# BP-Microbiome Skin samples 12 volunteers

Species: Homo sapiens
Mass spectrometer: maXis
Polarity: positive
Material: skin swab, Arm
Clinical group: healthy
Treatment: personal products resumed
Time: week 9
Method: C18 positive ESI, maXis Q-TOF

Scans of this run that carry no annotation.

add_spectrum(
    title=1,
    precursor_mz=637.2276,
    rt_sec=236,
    ions=[(89.059, 290), (107.969, 263), (136.090, 532), (189.055, 269), (199.087, 349), (203.059, 311), (204.069, 381), (250.069, 333), (262.148, 274), (275.194, 269), (289.161, 365), (364.025, 295), (365.135, 328), (393.109, 274), (425.119, 306), (434.837, 344), (439.253, 365), (440.134, 328), (443.473, 295), (467.153, 295), (486.280, 295), (499.307, 274), (532.292, 322), (586.737, 398), (604.743, 279), (630.071, 338), (634.315, 285), (637.221, 999)]
)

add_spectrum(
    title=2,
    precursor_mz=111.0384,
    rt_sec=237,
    ions=[(88.022, 690), (96.015, 738), (97.022, 725), (99.007, 868), (99.962, 155), (100.028, 738), (108.021, 975), (109.023, 999)]
)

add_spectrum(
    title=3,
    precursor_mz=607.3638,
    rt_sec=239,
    ions=[(119.066, 86), (155.062, 75), (176.078, 64), (177.108, 64), (193.088, 83), (221.129, 83), (229.116, 106), (243.120, 71), (278.073, 70), (289.120, 68), (298.102, 78), (315.176, 999), (315.235, 66), (316.181, 231), (316.213, 72), (317.190, 122), (333.184, 119), (334.201, 68), (354.050, 80), (403.248, 71), (404.078, 82), (430.099, 68), (436.708, 68), (452.658, 74), (543.217, 74), (589.335, 67), (598.355, 103), (605.202, 166)]
)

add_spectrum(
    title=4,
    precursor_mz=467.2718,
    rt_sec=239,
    ions=[(99.081, 650), (139.050, 878), (139.110, 614), (140.066, 590), (158.124, 758), (167.033, 517), (173.118, 794), (227.168, 541), (243.133, 626), (245.127, 602), (253.093, 734), (260.169, 578), (265.027, 590), (266.092, 614), (310.958, 686), (322.141, 566), (326.082, 578), (353.228, 746), (359.110, 541), (405.258, 529), (414.256, 602), (430.276, 529), (431.266, 578), (438.259, 626), (449.091, 566), (449.242, 662), (465.238, 590), (465.252, 999)]
)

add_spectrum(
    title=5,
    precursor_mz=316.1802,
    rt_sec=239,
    ions=[(92.059, 613), (101.056, 435), (133.092, 237), (135.116, 475), (141.049, 326), (147.112, 524), (149.057, 643), (165.125, 524), (181.120, 524), (193.133, 514), (198.174, 544), (201.123, 425), (227.165, 495), (237.129, 643), (243.114, 475), (253.131, 316), (254.969, 435), (261.186, 415), (265.188, 534), (274.011, 356), (279.165, 999), (280.758, 495), (281.091, 396), (281.166, 910), (282.166, 316), (291.098, 524), (301.969, 356), (314.089, 445)]
)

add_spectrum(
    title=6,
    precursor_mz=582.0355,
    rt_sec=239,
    ions=[(89.085, 595), (122.072, 634), (133.087, 626), (163.055, 412), (163.080, 428), (177.108, 404), (203.067, 380), (207.101, 389), (221.142, 444), (259.083, 619), (281.135, 500), (291.026, 396), (307.037, 444), (345.218, 571), (361.729, 412), (379.218, 389), (386.070, 389), (423.156, 404), (434.704, 460), (491.290, 420), (494.299, 516), (503.223, 389), (524.182, 452), (527.190, 412), (540.519, 436), (547.320, 396), (579.354, 516), (580.360, 999)]
)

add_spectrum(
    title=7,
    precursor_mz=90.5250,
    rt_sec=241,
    ions=[(79.015, 412), (88.021, 999)]
)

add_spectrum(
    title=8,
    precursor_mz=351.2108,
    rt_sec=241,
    ions=[(107.050, 417), (123.114, 216), (139.047, 185), (151.090, 227), (165.107, 237), (172.875, 283), (173.100, 227), (197.132, 242), (209.118, 350), (216.144, 237), (253.131, 263), (257.151, 242), (267.161, 190), (287.214, 180), (295.186, 185), (301.145, 247), (307.177, 304), (314.968, 190), (315.939, 118), (318.162, 216), (331.120, 144), (333.174, 247), (333.215, 283), (333.305, 185), (335.233, 221), (349.183, 196), (349.212, 232), (351.210, 999)]
)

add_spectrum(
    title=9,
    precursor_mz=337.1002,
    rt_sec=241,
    ions=[(115.051, 307), (135.091, 96), (137.087, 207), (141.089, 101), (165.127, 264), (167.067, 173), (167.105, 293), (200.954, 211), (211.132, 288), (237.087, 255), (239.157, 264), (241.033, 96), (248.945, 264), (251.174, 154), (277.166, 178), (279.196, 192), (301.228, 221), (315.010, 149), (318.214, 183), (319.067, 216), (319.283, 211), (335.180, 154), (335.223, 269), (335.249, 178), (337.104, 999)]
)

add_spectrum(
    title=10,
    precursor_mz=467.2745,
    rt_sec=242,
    ions=[(93.052, 710), (95.090, 789), (101.062, 973), (113.062, 749), (131.068, 749), (133.092, 894), (163.062, 946), (171.099, 631), (202.103, 723), (216.934, 618), (227.135, 841), (231.119, 881), (251.156, 789), (253.150, 697), (255.083, 723), (259.087, 578), (275.085, 631), (337.119, 749), (361.046, 644), (371.198, 631), (394.842, 578), (417.260, 631), (420.303, 946), (429.115, 789), (438.905, 578), (449.754, 605), (465.265, 999), (465.299, 684)]
)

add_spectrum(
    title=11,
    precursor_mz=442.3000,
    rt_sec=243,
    ions=[(95.084, 280), (103.071, 999), (145.043, 215), (147.102, 346), (153.096, 230), (155.102, 258), (156.096, 242), (178.128, 269), (180.076, 227), (189.101, 223), (191.124, 292), (192.970, 258), (197.056, 188), (199.116, 207), (235.171, 211), (239.126, 204), (248.021, 207), (281.095, 204), (289.084, 207), (325.236, 200), (345.182, 315), (377.147, 227), (377.316, 258), (381.184, 234), (389.260, 242), (408.254, 269), (409.254, 188), (442.304, 584)]
)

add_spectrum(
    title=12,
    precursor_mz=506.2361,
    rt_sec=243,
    ions=[(83.023, 379), (89.063, 435), (107.048, 516), (133.060, 483), (133.088, 379), (134.085, 419), (137.061, 427), (167.100, 548), (207.070, 483), (225.108, 387), (267.149, 459), (268.136, 419), (280.253, 564), (294.220, 403), (309.151, 999), (310.148, 725), (327.156, 524), (353.232, 411), (356.145, 443), (407.916, 524), (437.216, 419), (471.209, 508), (476.272, 411), (486.250, 395), (486.320, 419), (487.267, 483), (489.283, 524), (506.238, 411)]
)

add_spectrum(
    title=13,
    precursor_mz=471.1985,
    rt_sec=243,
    ions=[(89.065, 426), (102.066, 369), (133.085, 496), (134.087, 439), (139.115, 344), (146.094, 407), (147.081, 382), (157.062, 662), (159.109, 395), (167.085, 484), (171.084, 356), (177.114, 369), (181.126, 331), (205.118, 337), (221.138, 344), (227.132, 337), (236.065, 331), (241.144, 375), (245.186, 395), (265.163, 344), (294.121, 350), (299.061, 401), (309.150, 999), (309.203, 369), (310.151, 337), (373.265, 426), (400.260, 388), (453.298, 363)]
)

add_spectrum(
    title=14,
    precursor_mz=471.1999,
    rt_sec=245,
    ions=[(110.074, 321), (112.083, 272), (137.061, 339), (139.045, 333), (140.066, 291), (147.035, 394), (151.112, 357), (162.066, 297), (172.107, 339), (177.092, 297), (181.077, 309), (194.101, 381), (197.101, 327), (225.090, 394), (235.064, 272), (250.145, 279), (257.122, 291), (291.251, 285), (294.223, 345), (309.150, 999), (347.124, 291), (354.260, 315), (394.202, 345), (415.244, 315), (441.165, 381), (453.386, 297), (468.282, 279), (469.234, 357)]
)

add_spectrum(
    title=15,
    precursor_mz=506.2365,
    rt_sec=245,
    ions=[(89.057, 262), (102.068, 262), (125.053, 310), (133.097, 378), (140.068, 267), (146.096, 349), (159.124, 373), (161.098, 310), (162.068, 315), (170.087, 267), (177.107, 325), (183.070, 301), (188.118, 281), (227.162, 267), (245.151, 340), (267.102, 325), (306.161, 267), (309.144, 999), (309.687, 252), (310.156, 373), (320.894, 320), (322.138, 267), (378.108, 276), (389.692, 267), (394.016, 456), (437.170, 281), (453.268, 247), (504.187, 281)]
)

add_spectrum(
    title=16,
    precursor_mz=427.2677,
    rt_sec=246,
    ions=[(105.064, 200), (114.089, 194), (133.084, 160), (163.075, 180), (165.094, 184), (189.130, 146), (195.105, 187), (202.109, 139), (217.151, 204), (221.135, 194), (227.129, 177), (229.129, 211), (229.156, 187), (231.059, 211), (245.189, 235), (311.180, 204), (313.139, 217), (355.207, 200), (370.096, 228), (380.284, 150), (385.262, 177), (395.114, 194), (397.287, 190), (401.434, 224), (405.059, 156), (407.182, 146), (425.247, 150), (427.265, 999)]
)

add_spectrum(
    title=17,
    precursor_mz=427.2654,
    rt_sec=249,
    ions=[(131.066, 458), (165.086, 513), (189.994, 467), (193.047, 532), (210.125, 578), (217.124, 504), (221.058, 458), (221.135, 660), (237.157, 449), (243.148, 999), (268.045, 486), (270.047, 678), (287.153, 522), (289.066, 449), (295.189, 449), (303.163, 458), (305.170, 578), (309.019, 660), (311.183, 477), (335.213, 559), (341.223, 513), (377.233, 458), (384.116, 440), (386.117, 458), (394.269, 678), (407.105, 660), (425.282, 431), (427.271, 660)]
)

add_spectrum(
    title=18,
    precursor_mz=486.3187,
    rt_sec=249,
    ions=[(87.044, 299), (168.106, 303), (175.151, 331), (177.053, 275), (178.067, 243), (227.069, 229), (243.059, 271), (247.151, 224), (259.205, 233), (261.138, 341), (271.092, 364), (271.133, 229), (272.112, 252), (281.115, 355), (303.197, 229), (325.142, 999), (326.137, 210), (352.250, 224), (359.224, 308), (377.127, 238), (422.106, 285), (424.250, 299), (429.123, 285), (433.280, 224), (452.295, 219), (467.273, 280), (468.258, 219), (486.316, 243)]
)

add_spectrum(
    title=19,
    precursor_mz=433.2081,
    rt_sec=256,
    ions=[(111.083, 537), (119.084, 418), (125.093, 388), (126.102, 477), (128.061, 358), (133.081, 425), (140.064, 380), (149.093, 418), (173.075, 477), (175.093, 403), (189.107, 343), (193.097, 604), (201.106, 440), (217.114, 999), (218.107, 373), (227.124, 634), (237.114, 418), (244.173, 418), (245.139, 410), (251.165, 507), (291.186, 365), (295.227, 418), (315.116, 440), (325.225, 492), (333.000, 343), (366.034, 507), (389.191, 664), (401.216, 500)]
)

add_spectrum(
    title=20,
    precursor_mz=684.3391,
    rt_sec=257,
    ions=[(119.082, 306), (140.067, 329), (141.063, 352), (146.096, 352), (167.046, 329), (167.072, 289), (177.116, 306), (179.095, 312), (203.076, 283), (219.100, 341), (221.126, 433), (250.157, 421), (267.066, 318), (289.154, 404), (353.246, 433), (373.261, 358), (425.121, 358), (433.206, 999), (433.275, 399), (434.203, 329), (451.204, 283), (495.294, 318), (561.281, 341), (562.309, 375), (649.289, 572), (667.039, 347), (667.321, 416), (669.176, 289)]
)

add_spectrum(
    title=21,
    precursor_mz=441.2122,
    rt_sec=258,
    ions=[(127.078, 220), (133.083, 206), (136.088, 260), (156.109, 211), (179.045, 215), (182.104, 188), (188.121, 269), (201.154, 179), (240.089, 170), (245.059, 193), (248.253, 242), (258.156, 220), (263.069, 246), (267.154, 273), (291.149, 179), (311.169, 202), (331.152, 215), (369.220, 233), (371.140, 251), (371.270, 211), (403.236, 215), (405.299, 170), (407.258, 197), (409.262, 269), (426.134, 255), (439.230, 179), (439.263, 255), (441.212, 999)]
)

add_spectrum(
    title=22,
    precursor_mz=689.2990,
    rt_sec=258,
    ions=[(89.035, 316), (102.066, 535), (125.064, 412), (133.086, 999), (176.115, 322), (177.111, 870), (199.124, 400), (214.083, 451), (221.137, 322), (239.129, 309), (249.168, 477), (255.029, 348), (256.823, 387), (288.155, 335), (297.119, 322), (305.104, 335), (331.098, 361), (349.896, 477), (410.144, 432), (503.241, 303), (515.210, 329), (517.120, 329), (549.188, 387), (621.310, 438), (625.330, 412), (646.014, 329), (686.161, 380), (689.293, 716)]
)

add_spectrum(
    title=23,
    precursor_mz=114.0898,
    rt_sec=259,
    ions=[(94.501, 269), (101.524, 281), (114.092, 999)]
)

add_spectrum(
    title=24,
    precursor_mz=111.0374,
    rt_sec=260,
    ions=[(87.005, 999), (88.027, 971), (99.011, 871)]
)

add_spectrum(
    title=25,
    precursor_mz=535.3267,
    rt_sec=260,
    ions=[(89.057, 785), (126.100, 559), (133.084, 713), (135.118, 571), (145.952, 571), (146.096, 999), (159.872, 547), (165.089, 678), (201.081, 666), (247.214, 606), (261.138, 642), (285.848, 702), (309.152, 583), (318.123, 773), (325.185, 666), (330.097, 547), (337.097, 642), (343.691, 595), (354.181, 821), (381.230, 559), (396.265, 797), (434.261, 583), (457.170, 678), (463.114, 642), (463.358, 547), (517.331, 583), (533.318, 832), (535.330, 940)]
)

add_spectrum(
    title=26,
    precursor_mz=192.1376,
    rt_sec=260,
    ions=[(107.959, 634), (112.992, 470), (119.049, 999), (119.134, 282), (120.939, 446), (135.116, 787), (147.114, 446), (149.086, 705), (149.954, 646), (152.960, 482), (172.977, 717)]
)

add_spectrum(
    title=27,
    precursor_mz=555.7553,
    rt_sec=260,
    ions=[(89.065, 333), (102.069, 951), (113.060, 353), (133.083, 489), (139.110, 408), (146.088, 999), (147.078, 333), (175.143, 340), (177.113, 347), (199.130, 496), (203.062, 353), (204.109, 408), (206.113, 367), (221.137, 476), (222.135, 408), (230.144, 401), (243.127, 449), (261.183, 367), (286.187, 564), (303.038, 435), (315.190, 435), (337.239, 353), (368.129, 374), (375.065, 353), (477.227, 347), (487.337, 530), (515.025, 462), (533.325, 408)]
)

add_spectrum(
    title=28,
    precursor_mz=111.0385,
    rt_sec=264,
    ions=[(78.933, 400), (79.015, 442), (88.021, 863), (97.028, 999), (99.012, 942), (111.039, 542)]
)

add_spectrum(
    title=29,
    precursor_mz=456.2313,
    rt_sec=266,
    ions=[(133.090, 265), (173.133, 221), (182.157, 298), (189.120, 287), (201.792, 337), (211.088, 226), (211.117, 281), (237.163, 276), (239.126, 999), (240.130, 243), (241.098, 237), (241.131, 320), (247.051, 254), (256.886, 381), (267.118, 221), (268.126, 375), (301.103, 326), (303.135, 298), (303.228, 254), (323.206, 370), (348.120, 265), (360.226, 270), (373.169, 243), (375.141, 248), (391.251, 287), (395.303, 370), (422.151, 243), (456.225, 657)]
)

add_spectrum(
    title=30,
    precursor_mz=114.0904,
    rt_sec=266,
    ions=[(96.079, 139), (114.091, 999)]
)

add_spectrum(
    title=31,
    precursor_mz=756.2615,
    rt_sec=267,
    ions=[(89.059, 447), (129.096, 512), (170.100, 593), (189.044, 536), (229.074, 471), (247.142, 406), (259.141, 544), (279.927, 503), (301.138, 455), (311.118, 471), (332.119, 398), (347.150, 430), (355.125, 430), (375.142, 503), (447.181, 455), (451.302, 398), (454.305, 390), (471.205, 495), (478.095, 414), (487.341, 447), (512.339, 422), (531.215, 439), (556.531, 512), (557.206, 471), (564.040, 414), (659.340, 398), (754.443, 430), (756.252, 999)]
)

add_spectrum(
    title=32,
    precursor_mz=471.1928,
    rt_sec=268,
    ions=[(102.070, 331), (121.062, 304), (133.088, 299), (145.098, 266), (153.061, 342), (165.095, 239), (174.069, 337), (195.047, 244), (195.091, 348), (210.067, 261), (227.054, 277), (245.068, 315), (246.137, 250), (263.094, 364), (281.085, 288), (285.082, 310), (287.201, 380), (301.090, 999), (311.123, 239), (312.085, 337), (319.102, 467), (394.178, 293), (416.156, 261), (421.783, 304), (439.301, 250), (469.233, 261), (469.287, 461), (471.191, 961)]
)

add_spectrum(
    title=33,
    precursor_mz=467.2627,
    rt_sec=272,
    ions=[(113.098, 593), (117.055, 593), (121.105, 593), (124.079, 790), (130.105, 428), (140.071, 724), (145.079, 680), (151.112, 637), (156.061, 494), (162.081, 516), (167.082, 560), (173.157, 516), (227.150, 703), (266.089, 714), (271.169, 999), (288.202, 428), (289.036, 505), (313.252, 450), (318.154, 801), (329.277, 538), (340.687, 714), (365.224, 527), (375.288, 428), (430.182, 582), (449.239, 472), (451.306, 527), (452.337, 461), (464.304, 461)]
)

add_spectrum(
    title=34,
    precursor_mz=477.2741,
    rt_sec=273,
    ions=[(93.067, 682), (102.064, 682), (109.102, 707), (144.109, 561), (167.033, 536), (187.054, 682), (192.140, 731), (201.109, 755), (201.191, 999), (209.146, 926), (211.077, 427), (238.220, 524), (312.071, 487), (321.232, 609), (328.185, 439), (350.997, 670), (358.211, 743), (419.130, 439), (422.228, 755), (423.983, 609), (436.331, 439), (440.255, 695), (441.182, 634), (460.312, 597), (462.310, 475), (474.347, 463), (475.237, 841), (475.296, 561)]
)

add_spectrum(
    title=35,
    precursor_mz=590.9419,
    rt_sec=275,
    ions=[(87.047, 564), (89.058, 910), (89.079, 653), (102.066, 532), (113.062, 508), (115.072, 500), (124.088, 572), (133.084, 902), (141.091, 532), (146.088, 838), (155.098, 516), (164.096, 516), (166.092, 725), (177.113, 926), (196.083, 491), (210.102, 572), (221.132, 500), (243.147, 999), (252.164, 564), (274.179, 637), (316.681, 532), (334.878, 612), (360.687, 500), (369.728, 516), (503.955, 491), (525.295, 781), (547.409, 508), (571.367, 572)]
)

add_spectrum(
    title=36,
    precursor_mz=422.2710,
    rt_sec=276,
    ions=[(100.956, 475), (130.098, 338), (135.120, 443), (151.078, 419), (153.086, 379), (159.081, 419), (159.123, 467), (181.088, 403), (183.100, 483), (184.075, 419), (187.111, 483), (189.109, 798), (190.111, 379), (207.064, 572), (219.185, 435), (261.077, 419), (290.216, 395), (304.174, 387), (308.153, 596), (313.202, 435), (321.663, 467), (322.402, 379), (369.221, 774), (377.343, 427), (387.234, 999), (388.242, 644), (403.655, 435), (407.306, 362)]
)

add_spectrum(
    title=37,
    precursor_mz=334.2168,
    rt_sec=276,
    ions=[(99.052, 239), (149.058, 999), (150.060, 552), (151.061, 865), (167.072, 820), (171.141, 879), (173.063, 895), (175.069, 477), (175.093, 731), (191.173, 701), (206.981, 760), (214.918, 611), (238.134, 597), (268.983, 89), (273.192, 820), (281.181, 537), (299.260, 552), (315.122, 567), (332.216, 537)]
)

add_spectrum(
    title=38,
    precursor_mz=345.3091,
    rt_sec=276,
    ions=[(95.049, 550), (109.104, 623), (129.086, 651), (147.085, 495), (158.127, 403), (164.069, 449), (165.118, 541), (173.114, 449), (193.133, 522), (195.138, 532), (207.096, 431), (209.158, 431), (211.132, 522), (213.150, 385), (229.077, 449), (233.196, 412), (240.234, 999), (251.085, 440), (251.158, 394), (261.026, 559), (272.175, 504), (288.195, 431), (291.160, 477), (298.113, 513), (309.201, 385), (327.213, 449), (341.417, 440), (345.305, 394)]
)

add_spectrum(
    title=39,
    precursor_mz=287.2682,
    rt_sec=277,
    ions=[(83.017, 162), (109.067, 250), (125.128, 152), (140.120, 159), (157.091, 256), (192.967, 191), (225.179, 185), (226.218, 999), (227.212, 133), (227.219, 107), (227.229, 149), (228.220, 149), (235.213, 120), (267.264, 143), (270.237, 191), (271.054, 201), (271.142, 178), (271.237, 195), (287.266, 834)]
)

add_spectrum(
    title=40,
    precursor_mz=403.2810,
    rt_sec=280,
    ions=[(113.055, 430), (167.108, 348), (171.104, 341), (171.136, 259), (206.022, 297), (208.064, 322), (226.217, 999), (226.258, 348), (227.218, 360), (259.141, 367), (261.103, 322), (269.257, 506), (270.240, 291), (303.076, 266), (305.163, 259), (311.214, 297), (331.228, 291), (337.017, 285), (337.119, 360), (342.263, 297), (343.142, 398), (353.938, 354), (367.248, 354), (369.247, 291), (371.236, 373), (383.123, 341), (387.129, 285), (401.187, 253)]
)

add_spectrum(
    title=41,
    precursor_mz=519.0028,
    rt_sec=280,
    ions=[(83.019, 637), (99.048, 662), (169.116, 737), (195.127, 612), (203.127, 774), (208.104, 887), (225.129, 799), (245.146, 637), (247.939, 624), (254.138, 824), (276.164, 687), (281.175, 762), (285.895, 799), (309.096, 861), (316.978, 612), (332.173, 662), (363.119, 687), (372.248, 874), (381.254, 999), (427.325, 612), (428.337, 712), (433.942, 624), (474.113, 637), (498.512, 649), (507.502, 787), (508.015, 612), (509.998, 774), (512.713, 787)]
)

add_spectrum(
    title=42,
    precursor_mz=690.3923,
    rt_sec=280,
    ions=[(101.058, 444), (124.084, 386), (127.036, 333), (133.088, 999), (144.075, 415), (155.095, 350), (163.054, 391), (171.112, 356), (175.093, 409), (179.114, 368), (190.125, 333), (191.127, 415), (198.079, 362), (199.132, 438), (201.123, 350), (212.135, 374), (219.012, 397), (252.249, 391), (290.095, 333), (297.149, 415), (302.277, 350), (324.981, 456), (325.112, 450), (326.948, 350), (445.296, 345), (565.117, 380), (591.132, 362), (648.087, 526)]
)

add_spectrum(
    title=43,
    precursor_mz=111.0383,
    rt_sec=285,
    ions=[(79.017, 943), (96.009, 999), (97.023, 844), (99.014, 929)]
)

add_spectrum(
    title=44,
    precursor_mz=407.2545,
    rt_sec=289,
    ions=[(74.906, 212), (95.090, 347), (121.035, 359), (139.051, 429), (156.153, 353), (172.112, 306), (201.098, 264), (223.206, 282), (227.057, 200), (231.061, 194), (251.981, 235), (277.997, 394), (295.186, 306), (301.172, 182), (306.891, 282), (333.192, 229), (341.227, 194), (347.305, 294), (348.655, 317), (353.267, 241), (367.233, 294), (371.171, 217), (375.207, 306), (389.229, 176), (405.222, 253), (405.266, 247), (407.249, 999)]
)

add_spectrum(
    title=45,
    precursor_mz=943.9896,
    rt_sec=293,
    ions=[(140.064, 328), (177.032, 250), (201.039, 255), (214.039, 213), (332.035, 260), (349.264, 265), (354.267, 245), (360.710, 208), (365.266, 286), (507.254, 276), (528.127, 234), (533.320, 229), (550.381, 239), (561.352, 255), (565.183, 302), (584.048, 265), (588.993, 265), (617.268, 239), (621.200, 229), (699.940, 245), (826.924, 255), (842.373, 208), (875.387, 219), (884.297, 224), (887.996, 208), (921.515, 297), (923.508, 239), (943.985, 999)]
)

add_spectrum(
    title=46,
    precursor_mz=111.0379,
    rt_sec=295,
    ions=[(79.013, 397), (87.007, 269), (88.019, 290), (91.030, 482), (96.010, 999), (96.882, 383), (97.025, 418), (109.036, 432), (111.037, 347)]
)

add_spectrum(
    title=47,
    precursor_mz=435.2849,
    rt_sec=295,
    ions=[(90.979, 238), (111.084, 192), (119.084, 142), (139.052, 369), (139.106, 125), (147.110, 122), (167.108, 122), (168.127, 157), (197.118, 160), (233.072, 139), (234.069, 122), (279.235, 128), (290.881, 154), (325.271, 125), (333.211, 125), (337.236, 139), (354.253, 154), (379.215, 139), (398.246, 134), (399.212, 125), (399.242, 134), (416.887, 139), (417.280, 221), (418.292, 145), (421.345, 145), (432.023, 244), (432.738, 134), (435.287, 999)]
)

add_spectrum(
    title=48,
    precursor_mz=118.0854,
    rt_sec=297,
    ions=[(80.944, 100), (118.085, 999)]
)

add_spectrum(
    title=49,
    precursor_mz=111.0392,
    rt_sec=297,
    ions=[(79.016, 425), (87.003, 760), (88.025, 999), (97.030, 388), (99.014, 485), (100.034, 485), (108.851, 261)]
)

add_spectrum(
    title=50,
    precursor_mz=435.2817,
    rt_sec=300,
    ions=[(80.951, 235), (109.100, 177), (118.088, 180), (127.095, 135), (139.052, 509), (139.075, 135), (141.127, 171), (153.086, 161), (171.143, 135), (191.108, 129), (209.121, 193), (218.198, 168), (226.117, 132), (227.129, 135), (229.135, 151), (262.090, 197), (309.163, 145), (345.115, 251), (349.219, 142), (351.221, 135), (355.252, 164), (378.193, 190), (392.207, 145), (401.286, 245), (409.049, 129), (418.276, 161), (433.143, 129), (435.284, 999)]
)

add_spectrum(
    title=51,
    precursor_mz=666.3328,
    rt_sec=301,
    ions=[(91.057, 261), (124.083, 290), (129.053, 294), (155.069, 488), (171.099, 236), (187.144, 265), (195.124, 256), (212.103, 227), (217.107, 526), (227.156, 256), (261.120, 304), (287.170, 251), (339.122, 246), (343.212, 285), (345.156, 232), (373.188, 290), (409.234, 246), (433.213, 236), (472.314, 270), (495.264, 227), (533.375, 227), (605.273, 261), (606.273, 285), (628.206, 275), (649.324, 999), (650.305, 372), (651.312, 261), (666.324, 680)]
)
